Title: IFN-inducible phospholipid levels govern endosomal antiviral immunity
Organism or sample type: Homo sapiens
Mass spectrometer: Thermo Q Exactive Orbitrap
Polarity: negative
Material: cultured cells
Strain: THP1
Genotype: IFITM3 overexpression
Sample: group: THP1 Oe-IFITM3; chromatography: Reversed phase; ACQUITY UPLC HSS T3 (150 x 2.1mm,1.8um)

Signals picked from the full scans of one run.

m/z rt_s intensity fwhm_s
389.280 620 3.9e4 6
384.217 620 3.9e4 6
441.255 620 3.9e4 6
436.231 620 3.5e4 6
209.949 620 3.3e4 59
875.533 620 2.9e4 7
617.425 620 2.8e4 6
462.203 620 2.6e4 6
431.196 620 2.6e4 14
316.892 620 2.5e4 7
463.200 620 2.4e4 6
565.380 620 2.4e4 6
757.505 620 2.3e4 6
369.129 620 2.2e4 45
423.184 620 1.9e4 6
527.216 620 1.9e4 6
165.837 620 1.7e4 40
395.279 620 1.5e4 9
163.840 620 1.5e4 35
483.330 620 1.4e4 36
514.198 620 1.3e4 10
267.198 620 1.3e4 34
397.160 620 1.2e4 28
235.954 620 1.2e4 8
411.096 620 1.1e4 52
208.935 620 1.1e4 13
291.009 620 9.8e3 28
814.528 620 9.0e3 18
795.522 621 1.4e5 13
493.341 621 1.4e5 7
522.324 621 1.0e5 7
671.524 621 7.9e4 6
687.581 621 7.4e4 6
450.247 621 7.1e4 6
410.163 621 6.6e4 73
445.212 621 6.4e4 7
446.210 621 6.3e4 6
367.245 621 5.8e4 95
937.511 621 5.3e4 4
515.219 621 4.6e4 66
